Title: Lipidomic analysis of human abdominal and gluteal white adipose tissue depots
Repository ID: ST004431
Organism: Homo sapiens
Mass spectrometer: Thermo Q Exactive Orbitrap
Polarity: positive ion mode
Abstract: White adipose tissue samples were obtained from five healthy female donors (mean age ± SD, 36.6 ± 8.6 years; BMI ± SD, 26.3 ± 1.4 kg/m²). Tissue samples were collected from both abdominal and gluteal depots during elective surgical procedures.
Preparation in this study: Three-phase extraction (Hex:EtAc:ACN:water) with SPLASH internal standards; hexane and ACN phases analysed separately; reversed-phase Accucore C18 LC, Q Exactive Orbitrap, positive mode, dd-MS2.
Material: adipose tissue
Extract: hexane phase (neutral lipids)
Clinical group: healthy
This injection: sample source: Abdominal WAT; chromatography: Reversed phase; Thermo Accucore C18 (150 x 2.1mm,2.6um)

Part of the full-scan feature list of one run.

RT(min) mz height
13.12 732.615 2.3e5
13.12 711.546 1.5e5
13.12 530.516 1.4e5
13.12 317.116 9.7e4
13.12 535.473 8.4e4
13.12 560.522 6.9e4
13.17 896.713 1.8e5
13.17 901.670 1.6e5
13.17 359.206 7.6e4
13.17 476.360 6.8e4
13.21 683.524 1.3e6
13.21 698.594 4.0e5
13.21 699.497 3.7e5
13.21 415.273 1.6e5
13.21 302.145 1.6e5
13.21 546.832 8.3e4
13.21 479.263 7.5e4
13.26 640.552 4.8e5
13.26 645.507 3.0e5
13.26 495.835 8.7e4
13.26 424.204 6.8e4
13.30 703.548 2.4e5
13.30 646.577 2.2e5
13.30 742.622 1.5e5
13.30 324.217 1.4e5
13.30 255.196 6.9e4
13.34 818.189 1.9e5
13.34 259.133 1.4e5
13.34 288.254 9.2e4
13.34 414.184 8.8e4
13.39 659.502 1.4e6
13.39 749.513 8.9e5
13.39 687.535 6.2e5
13.39 666.604 5.9e5
13.39 756.610 5.6e5
13.39 603.535 4.3e5
13.39 711.515 3.8e5
13.39 596.610 2.1e5
13.39 298.246 9.2e4
13.43 697.539 2.3e5
13.43 300.218 8.9e4
13.43 261.112 8.6e4
13.43 289.274 7.8e4
13.43 746.565 7.6e4
13.48 667.528 1.5e6
13.48 577.519 1.5e6
13.48 339.290 1.4e6
13.48 685.499 1.1e6
13.48 666.568 8.0e5
13.48 671.523 5.2e5
13.48 595.531 4.4e5
13.48 649.482 3.9e5
13.48 702.490 3.1e5
13.48 521.383 3.0e5
13.48 692.583 2.9e5
13.48 675.471 2.4e5
13.48 683.500 2.3e5
13.48 416.374 1.7e5
13.48 782.651 1.4e5
13.48 852.797 1.0e5
13.48 546.402 7.7e4
13.52 661.520 1.5e6
13.52 313.274 1.3e6
13.52 703.569 5.6e5
13.52 677.495 2.8e5
13.52 529.463 2.0e5
13.52 493.351 1.8e5
13.52 464.375 1.2e5
13.52 798.682 1.1e5
13.52 429.261 9.1e4
13.52 253.180 8.8e4
13.52 283.227 8.1e4
13.57 756.638 1.4e5
13.57 642.533 9.5e4
13.57 461.365 8.9e4
13.61 586.542 1.1e6
13.61 716.583 3.7e5
13.61 607.471 3.6e5
13.61 721.538 2.3e5
13.61 394.302 1.4e5
13.61 709.512 1.2e5
13.61 783.612 1.1e5
13.66 659.481 2.5e5
13.66 551.504 2.1e5
13.66 695.524 1.4e5
13.66 811.644 1.3e5
13.66 872.773 8.6e4
13.70 761.567 1.1e5
13.70 757.595 9.3e4
13.75 997.312 2.9e5
13.75 690.568 2.8e5
13.75 996.311 2.8e5
13.75 756.612 2.7e5
13.75 785.627 1.5e5
13.75 795.728 8.2e4
13.79 742.598 1.1e6
13.79 272.259 8.3e5
13.79 378.249 7.9e5
13.79 419.316 5.4e5
13.79 411.399 4.7e5
